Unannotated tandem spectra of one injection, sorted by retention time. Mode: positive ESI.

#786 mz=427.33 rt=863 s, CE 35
strong (>30%): 110.138 110.908 118.087 157.000 197.250 199.105 212.931 215.878 262.834 283.755 300.148 334.048 365.389 406.243
medium (5-30%): 119.840

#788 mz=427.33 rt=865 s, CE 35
strong (>30%): 179.186 197.248 199.101 218.762 239.989 262.975 283.755 328.231 376.129
medium (5-30%): 192.981 203.782 225.976 234.196 244.846 267.939 324.923 366.202 389.034

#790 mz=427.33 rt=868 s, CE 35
strong (>30%): 197.251 199.104 251.012 279.093 283.754 406.491
medium (5-30%): 130.831 158.863 185.160 198.958 203.871 235.001 252.826 284.793 289.970 417.098

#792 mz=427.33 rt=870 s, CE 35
strong (>30%): 117.147 121.972 124.031 197.248 199.106 269.280 283.755
medium (5-30%): 110.917 153.054 161.067 170.792 197.983 238.944 325.295 386.211 411.276 419.824

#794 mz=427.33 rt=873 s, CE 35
strong (>30%): 197.247 199.106 247.893 279.791 283.755 285.139 317.909 353.908 418.320
medium (5-30%): 168.932 168.934 213.953 251.173 275.746 304.739 356.856

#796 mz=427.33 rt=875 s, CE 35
strong (>30%): 138.069 197.247 199.107 229.209 251.106 283.755
medium (5-30%): 110.884 126.841 161.920 183.815 199.159 209.830 260.193 272.184 287.941

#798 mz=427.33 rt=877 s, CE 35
strong (>30%): 151.033 191.938 197.240 199.106 269.293 279.287 283.756 384.292
medium (5-30%): 116.086 130.915 162.160 286.151 296.978 407.899

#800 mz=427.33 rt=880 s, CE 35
strong (>30%): 108.062 109.859 152.853 155.012 197.242 199.106 216.125 238.818 240.111 283.755 324.028 329.135 336.139 340.252 342.412 392.912 415.064
medium (5-30%): 130.913

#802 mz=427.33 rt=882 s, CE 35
strong (>30%): 115.130 142.081 148.000 197.248 199.104 245.060 283.754
medium (5-30%): 139.928 163.892 168.067 197.807 211.984 217.026 251.019 258.210 269.699 309.915 415.117

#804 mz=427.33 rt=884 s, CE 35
strong (>30%): 121.017 163.938 197.244 199.100 283.756 291.282 312.240 321.083 352.033
medium (5-30%): 112.968 134.030 148.843 278.983 280.864 319.302 403.818

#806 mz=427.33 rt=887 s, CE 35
strong (>30%): 197.245 199.101 281.746 283.755 404.487
medium (5-30%): 106.026 143.034 240.896 273.215

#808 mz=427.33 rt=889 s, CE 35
strong (>30%): 197.244 199.101 252.237 283.756 308.894
medium (5-30%): 121.106 125.043 144.156 152.968 186.046 250.817 280.031 370.012

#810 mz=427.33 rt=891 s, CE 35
strong (>30%): 150.976 190.829 197.163 197.247 199.105 283.756 321.226 371.040
medium (5-30%): 113.039 200.098 340.297 383.060

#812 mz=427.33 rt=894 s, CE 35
strong (>30%): 197.242 199.100 283.755
medium (5-30%): 110.088 128.048 141.897 165.864 199.793 201.213 234.251 248.812 280.229 282.710 284.111 289.241 381.208

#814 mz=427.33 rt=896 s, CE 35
strong (>30%): 117.022 135.043 148.826 197.239 199.101 208.897 251.788 283.755 308.335 327.810 372.716 419.784

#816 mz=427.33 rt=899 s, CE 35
strong (>30%): 197.243 199.097 283.755
medium (5-30%): 112.020 146.949 168.110 179.142 191.218 192.035 213.782 223.934 232.926 260.242 298.016 317.956 318.782

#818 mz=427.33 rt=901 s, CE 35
strong (>30%): 197.245 199.103 252.915 283.755 287.698 382.204
medium (5-30%): 123.889 154.110 182.053 200.086 205.922 208.035 209.920 216.804 227.909 237.104 239.082 269.936

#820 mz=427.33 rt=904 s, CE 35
strong (>30%): 107.091 109.051 173.785 197.245 199.101 199.111 207.834 222.046 256.096 283.756 291.937 327.657 349.340
medium (5-30%): 109.047 109.905 316.046 349.996 396.667

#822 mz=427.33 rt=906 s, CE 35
strong (>30%): 126.896 190.875 197.247 199.105 283.755 299.113 381.778 422.708
medium (5-30%): 115.073 122.042 131.114 134.109 156.948 166.835 229.164 345.410 349.808 368.874

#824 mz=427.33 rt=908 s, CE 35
strong (>30%): 123.991 150.180 184.810 197.247 199.100 210.835 224.881 225.768 245.808 254.732 270.174 277.983 283.754 289.074 329.658 355.064 367.662 414.275

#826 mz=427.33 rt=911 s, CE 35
strong (>30%): 112.892 122.883 162.053 188.139 190.976 197.247 199.105 283.756 306.866 363.285 401.725
medium (5-30%): 170.212 233.160 235.184 333.167

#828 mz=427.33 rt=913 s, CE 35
strong (>30%): 106.093 125.170 197.249 199.101 283.755 418.329
medium (5-30%): 136.935 194.806 271.119

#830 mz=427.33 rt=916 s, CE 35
strong (>30%): 197.248 283.755 418.324
medium (5-30%): 124.912 158.812 170.922 171.176 188.125 199.100 204.832 229.166 241.025

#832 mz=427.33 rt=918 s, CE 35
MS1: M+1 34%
strong (>30%): 283.755 418.324
medium (5-30%): 132.168 133.126 171.982 176.825 197.243 199.104 212.950 217.227 224.283 239.880 271.115 328.012 364.838 374.200 416.271 417.041

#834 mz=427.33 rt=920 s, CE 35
strong (>30%): 197.247 199.105 283.755 418.324
medium (5-30%): 121.101 132.077 155.921 170.902 203.850 215.270 247.239 276.802 310.941 314.377 352.340 386.152 413.691 414.357

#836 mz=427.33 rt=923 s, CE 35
strong (>30%): 197.246 199.110 283.755 418.324
medium (5-30%): 121.864 128.117 159.986 169.801 243.837 253.901 253.911 307.765 336.013 341.398

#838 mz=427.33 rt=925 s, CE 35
strong (>30%): 197.248 199.107 283.755 418.323
medium (5-30%): 112.919 237.961 288.881 323.708 326.392

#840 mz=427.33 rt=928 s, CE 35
strong (>30%): 116.993 131.018 133.158 142.001 197.250 199.107 213.205 273.014 280.277 283.755 322.836 338.992 372.782 379.181 389.417 390.054 394.894 418.325

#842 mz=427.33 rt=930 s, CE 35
strong (>30%): 138.972 197.242 199.107 216.191 242.055 244.234 251.128 283.754 299.949 368.296 377.751 388.336 417.750
medium (5-30%): 238.103

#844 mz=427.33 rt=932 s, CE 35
strong (>30%): 118.861 197.242 199.105 244.905 283.755 332.937
medium (5-30%): 162.179 173.128 184.218 226.836 234.887 251.019 251.844 280.254 304.118 409.849

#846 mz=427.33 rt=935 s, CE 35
strong (>30%): 197.241 199.112 283.755
medium (5-30%): 137.924 156.962 190.881 214.934 332.154 333.022 381.953

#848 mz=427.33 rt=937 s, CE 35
strong (>30%): 135.993 174.043 197.242 199.109 283.755 329.965
medium (5-30%): 116.025 201.186 256.982 259.720 299.764 304.075 312.046 343.112 367.391 374.853 414.305

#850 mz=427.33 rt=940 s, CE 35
strong (>30%): 110.019 130.936 132.874 148.841 167.030 168.867 175.096 181.828 197.242 199.106 249.829 262.833 283.756 292.133 308.797 370.113 402.407

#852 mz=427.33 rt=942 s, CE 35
strong (>30%): 181.018 197.244 199.105 219.069 281.337 283.755 345.269 403.090 406.882
medium (5-30%): 167.936 210.076 229.054 238.885

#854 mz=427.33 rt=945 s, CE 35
strong (>30%): 140.140 194.892 197.241 199.111 223.098 283.755
medium (5-30%): 142.858 145.929 199.195 236.281 278.122 281.032 283.853 349.778 369.395

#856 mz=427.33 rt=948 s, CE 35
strong (>30%): 108.944 138.023 154.163 197.240 199.107 200.841 235.014 266.153 277.842 283.755 312.368 407.377

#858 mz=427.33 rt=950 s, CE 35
strong (>30%): 197.235 199.107 283.756
medium (5-30%): 111.143 112.999 133.947 139.031 145.012 162.952 223.050 271.946 293.839 308.142 327.384 365.176 383.325 388.745

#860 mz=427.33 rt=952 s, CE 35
strong (>30%): 197.242 199.106 283.755 393.320
medium (5-30%): 115.999 128.001 139.873 144.094 160.142 188.112 227.826 366.838 406.386 423.275

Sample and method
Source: Homo sapiens
Mass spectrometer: Thermo LTQ XL
Run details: method: reversed phase C18 UPLC, LTQ XL; material: lung tissue; chromatography: Reversed phase; ACQUITY UPLC BEH C18 (50 x 2.1mm,1.7um)
Project: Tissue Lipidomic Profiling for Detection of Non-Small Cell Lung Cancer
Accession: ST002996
